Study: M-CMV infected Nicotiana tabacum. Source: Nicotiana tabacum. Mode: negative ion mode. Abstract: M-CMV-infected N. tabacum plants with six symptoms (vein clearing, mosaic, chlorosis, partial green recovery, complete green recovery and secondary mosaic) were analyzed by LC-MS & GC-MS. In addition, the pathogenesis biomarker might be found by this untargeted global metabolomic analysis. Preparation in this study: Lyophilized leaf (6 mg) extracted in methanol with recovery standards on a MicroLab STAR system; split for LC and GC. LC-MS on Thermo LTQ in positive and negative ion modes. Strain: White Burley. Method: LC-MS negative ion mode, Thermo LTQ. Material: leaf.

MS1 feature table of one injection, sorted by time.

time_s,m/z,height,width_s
314,826.3,9.0e2,5
315,319.4,5.1e3,5
315,221.3,3.7e3,2
315,551.3,3.0e3,2
315,857.5,2.5e3,9
315,211.2,2.2e3,10
315,863.2,2.2e3,2
315,537.3,2.2e3,4
315,220.4,1.5e3,9
315,274.4,1.4e3,4
315,952.1,1.3e3,4
315,463.7,8.7e2,3
315,704.8,7.7e2,3
315,415.2,3.4e3,8
315,881.8,3.4e3,1
315,379.2,3.0e3,3
315,401.2,3.0e3,5
315,592.6,2.4e3,4
315,637.6,2.2e3,3
315,709.6,1.9e3,3
315,793.5,1.6e3,8
315,428.4,1.3e3,4
315,350.4,1.3e3,10
315,476.7,9.5e2,6
315,876.7,8.5e2,3
316,693.5,4.1e3,10
316,254.6,3.4e3,4
316,779.5,1.7e3,6
316,549.6,7.8e2,3
316,323.3,5.7e3,2
316,831.5,5.5e3,6
316,384.6,3.6e3,3
316,816.3,3.2e3,10
316,120.1,1.9e3,20
316,427.4,1.8e3,9
316,411.4,1.7e3,4
316,380.4,1.4e3,3
316,809.4,1.2e3,8
316,557.5,1.1e3,13
316,677.3,1.1e3,5
316,210.3,1.0e3,5
316,424.7,1.0e3,5
316,604.4,8.1e2,2
316,566.6,7.9e2,3
316,829.5,7.8e2,7
317,397.3,4.4e3,3
317,874.4,2.7e3,10
317,144.2,2.7e3,5
317,590.9,2.0e3,3
317,455.5,1.7e3,3
317,594.6,1.6e3,2
317,354.3,1.6e3,21
317,414.3,1.4e3,6
317,466.6,9.4e2,12
317,629.3,1.9e3,2
317,508.7,1.5e3,4
317,412.8,1.4e3,4
318,338.4,4.5e3,4
318,413.3,2.0e3,13
318,372.4,1.6e3,5
318,910.3,7.0e2,4
318,741.5,6.0e3,10
318,233.3,4.4e3,3
318,901.2,3.0e3,5
318,373.3,3.0e3,7
318,607.8,1.8e3,4
318,407.1,1.7e3,3
318,597.6,1.6e3,4
318,401.5,1.4e3,2
318,876.5,1.1e3,4
318,706.7,8.5e2,2
318,360.2,5.7e3,4
318,318.6,4.8e3,24
318,349.3,3.6e3,2
318,711.5,3.6e3,1
318,354.6,3.1e3,3
318,361.2,2.8e3,2
318,352.5,2.4e3,4
318,626.4,2.2e3,2
318,889.4,1.5e3,5
318,710.5,1.5e3,7
318,904.6,1.4e3,5
318,840.0,1.2e3,8
318,640.6,9.4e2,4
319,681.0,5.9e3,2
319,657.3,4.6e3,2
319,932.4,4.2e3,3
319,671.3,2.9e3,2
319,400.4,2.6e3,5
319,829.9,2.0e3,4
319,628.5,1.9e3,4
319,611.7,1.7e3,4
319,453.5,1.4e3,15
319,967.2,1.3e3,2
319,654.7,1.3e3,4
319,192.1,9.1e2,4
319,435.4,9.1e2,6
319,856.4,2.7e3,8
319,705.0,2.3e3,4
319,728.7,1.6e3,5
319,375.6,1.2e3,5
319,420.6,1.1e3,6
319,440.6,9.1e2,4
320,742.6,5.4e3,8
320,237.5,4.3e3,1
320,235.2,2.9e3,2
320,674.6,2.2e3,4
320,725.7,2.0e3,3
320,595.6,2.0e3,2
320,951.7,1.0e3,10
320,883.0,5.1e3,6
320,545.4,3.7e3,2
320,828.5,3.4e3,2
320,394.0,2.9e3,5
320,675.4,2.7e3,6
320,944.5,2.4e3,3
320,182.4,2.2e3,4
320,850.4,2.0e3,6
320,970.6,2.0e3,4
320,303.4,2.0e3,4
320,745.6,1.6e3,4
320,461.3,1.6e3,2
320,973.8,9.4e2,3
321,113.0,4.8e3,77
321,398.5,4.5e3,4
321,750.7,4.3e3,5
321,396.1,3.8e3,4
321,109.0,3.3e3,78
321,665.7,2.7e3,3
321,280.4,2.4e3,5
321,541.5,2.2e3,2
321,731.0,2.2e3,4
321,360.5,1.9e3,4
321,840.1,1.8e3,4
321,623.9,1.7e3,3
321,108.0,1.6e3,5
321,585.4,1.4e3,5
321,778.4,2.9e3,4
321,743.7,2.3e3,5
321,439.4,1.6e3,9
321,382.4,1.6e3,8
321,363.1,1.5e3,4
321,852.3,1.1e3,3
321,501.5,9.8e2,7
322,664.7,2.4e3,3
322,207.2,1.7e3,6
322,733.7,1.1e3,4
322,642.4,2.5e3,7
322,642.7,5.8e3,3
322,392.3,3.7e3,3
322,757.2,3.6e3,3
322,929.0,2.3e3,8
322,952.9,1.8e3,4
322,708.8,1.8e3,4
322,477.5,1.6e3,2
322,927.9,1.1e3,3
323,392.9,5.9e3,5
323,395.2,5.5e3,4
323,431.4,5.5e3,3
323,802.4,4.5e3,10
323,263.3,3.9e3,3
323,888.3,3.7e3,5
323,635.8,3.6e3,2
323,371.5,3.4e3,4
323,464.6,2.8e3,4
323,579.7,1.9e3,5
323,944.8,1.5e3,8
323,711.6,1.4e3,4
323,672.6,1.3e3,6
323,696.8,9.7e2,3
323,912.1,8.4e2,5
323,421.2,5.7e3,3
323,627.7,5.0e3,3
323,822.3,4.7e3,13
323,780.4,3.7e3,10
323,901.8,2.0e3,6
323,651.5,1.7e3,5
323,684.6,1.3e3,3
324,180.1,3.2e3,10
324,188.2,2.4e3,4
324,425.3,2.3e3,2
324,567.7,1.8e3,5
324,456.4,1.7e3,2
324,197.3,1.5e3,4
324,469.5,1.5e3,5
324,491.3,1.1e3,4
324,772.6,4.4e3,3
324,652.5,4.1e3,4
324,771.8,3.4e3,4
324,766.6,2.4e3,4
324,605.9,2.0e3,2
324,366.6,1.9e3,3
324,838.4,1.6e3,4
325,358.8,4.9e3,2
325,843.6,4.6e3,4
325,699.8,3.0e3,2
325,930.0,2.6e3,4
325,596.9,2.5e3,2
325,416.4,1.8e3,6
325,627.0,1.3e3,4
325,867.7,5.8e3,4
325,351.4,4.9e3,3
325,796.4,2.2e3,7
325,328.7,2.1e3,3
325,654.5,5.1e3,2
325,408.2,2.5e3,5
325,474.6,2.3e3,5
325,222.3,1.9e3,3
325,420.7,1.8e3,2
325,611.1,1.6e3,4
325,160.0,1.5e3,4
325,170.1,1.4e3,8
325,107.8,1.1e3,5
326,792.5,4.9e3,5
326,830.5,4.1e3,7
326,465.6,3.1e3,1
326,286.4,2.7e3,3
326,128.1,2.2e3,8
326,702.8,1.8e3,6
326,624.9,1.5e3,6
326,697.4,1.4e3,3
326,839.5,1.3e3,5
326,503.6,1.3e3,4
326,892.4,1.2e3,5
326,193.1,1.1e3,5
326,409.1,4.6e3,3
326,678.9,1.6e3,5
327,802.1,5.7e3,9
327,657.7,5.3e3,4
327,876.6,3.4e3,4
327,356.3,3.0e3,11
327,773.1,2.8e3,5
327,971.8,2.3e3,3
327,728.5,2.2e3,3
327,541.4,1.9e3,3
327,726.8,1.9e3,3
327,630.6,1.6e3,5
327,906.0,1.5e3,6
327,462.6,1.2e3,2
327,969.9,1.1e3,3
327,411.5,5.1e3,2
327,527.5,3.2e3,3
327,770.9,2.5e3,6
327,694.7,1.6e3,4
327,588.8,1.5e3,5
327,857.4,4.8e3,9
327,144.2,4.3e3,5
327,354.5,4.0e3,5
327,370.6,3.4e3,10
327,907.6,3.3e3,3
327,336.5,3.1e3,3
327,379.4,3.1e3,3
327,512.5,2.4e3,3
327,610.7,2.2e3,3
327,809.3,2.2e3,3
327,693.4,2.0e3,4
327,703.9,1.7e3,3
327,778.8,1.7e3,4
327,787.6,1.4e3,8
328,711.4,3.6e3,2
328,385.3,3.1e3,8
328,696.5,2.9e3,12
328,855.8,2.7e3,5
328,889.3,2.4e3,4
328,504.8,1.9e3,3
328,382.3,1.8e3,5
328,513.5,1.8e3,5
328,529.6,1.7e3,6
328,715.7,1.6e3,10
328,721.8,1.6e3,3
328,920.8,1.4e3,3
328,683.7,6.1e3,3
328,681.6,5.9e3,3
328,407.4,4.7e3,4
328,243.4,3.7e3,4
328,160.3,3.3e3,6
328,674.9,2.9e3,8
328,701.7,2.8e3,9
328,393.9,2.7e3,5
328,457.5,2.5e3,6
328,335.5,2.2e3,8
328,362.9,2.1e3,3
328,597.8,1.6e3,4
329,455.4,5.8e3,3
329,682.7,4.9e3,5
329,578.6,4.6e3,13
329,652.9,4.1e3,3
329,705.8,2.7e3,3
329,609.7,2.3e3,5
329,893.6,2.2e3,4
329,201.2,2.0e3,7
329,550.6,1.6e3,6
329,758.2,1.1e3,4
329,695.6,5.8e3,3
329,328.7,4.6e3,3
329,371.2,3.5e3,5
329,777.7,3.3e3,3
329,395.7,2.7e3,3
329,839.9,1.5e3,3
330,392.3,5.8e3,8
330,555.5,4.5e3,3
330,463.8,2.9e3,4
330,251.2,1.2e3,5
330,407.8,4.4e3,2
330,666.9,3.6e3,3
330,687.8,1.9e3,4
330,497.5,1.9e3,7
330,139.0,1.7e3,7
331,780.4,5.9e3,6
331,249.3,4.7e3,3
331,795.4,3.5e3,14
331,640.5,3.0e3,4
331,258.4,2.8e3,3
331,830.1,2.7e3,4
331,435.4,2.3e3,13
331,597.5,2.3e3,6
331,896.3,2.2e3,15
331,753.6,2.0e3,3
331,118.2,1.9e3,6
331,856.5,1.8e3,3
331,850.5,1.5e3,4
331,132.1,1.2e3,3
331,376.5,1.2e3,5
331,794.8,4.8e3,4
331,564.7,4.1e3,15
331,670.5,4.0e3,2
331,496.5,2.6e3,6
331,387.1,2.6e3,2
331,679.3,2.5e3,5
331,712.6,2.2e3,11
331,865.2,1.9e3,6
331,730.8,1.9e3,6
331,424.6,1.9e3,5
331,930.4,1.7e3,5
331,941.8,1.5e3,3
331,466.7,1.4e3,11
331,522.7,1.4e3,4
331,644.0,4.4e3,11
331,680.7,3.0e3,3
331,354.5,2.9e3,8
331,611.5,2.4e3,7
331,577.7,2.2e3,7
331,449.5,1.9e3,8
331,264.3,1.6e3,4
331,211.1,1.4e3,7
332,321.4,4.1e3,2
332,443.4,4.0e3,5
332,953.8,3.1e3,3
332,702.7,2.2e3,17
332,687.1,2.1e3,3
332,730.0,1.9e3,4
332,763.7,1.7e3,10
332,613.3,1.3e3,3
332,823.5,1.0e3,5
332,374.4,5.1e3,10
332,610.6,3.6e3,3
332,690.1,3.6e3,4
332,243.3,3.5e3,2
332,548.6,3.1e3,6
332,175.1,2.9e3,28
332,692.8,2.5e3,4
332,292.5,2.2e3,4
332,200.2,1.2e3,6
332,429.3,1.2e3,2
333,889.3,4.1e3,6
333,355.2,3.9e3,3
333,537.5,3.5e3,4
333,836.5,3.5e3,6
333,745.9,3.4e3,3
333,842.9,3.3e3,4
333,358.3,3.3e3,9
333,743.0,2.7e3,4
333,678.6,2.7e3,6
333,111.1,2.6e3,6
333,565.7,2.6e3,12
333,798.6,1.3e3,5
333,367.5,4.7e3,6
333,268.4,3.0e3,3
333,776.7,3.0e3,6
333,680.3,2.7e3,5
333,296.8,2.3e3,3
333,689.0,3.7e3,4
333,381.4,3.3e3,4
333,437.4,3.1e3,7
333,523.5,2.3e3,22
333,488.8,1.8e3,7
333,98.0,1.7e3,5
333,265.4,1.5e3,3
334,873.0,4.9e3,3
334,714.7,3.3e3,5
334,389.0,3.3e3,3
334,802.5,3.1e3,3
334,683.4,3.0e3,7
334,370.8,2.8e3,2
334,384.7,2.2e3,5
334,713.7,1.8e3,16
334,893.7,4.8e3,6
334,665.5,4.2e3,2
334,751.7,3.3e3,6
334,617.7,2.5e3,8
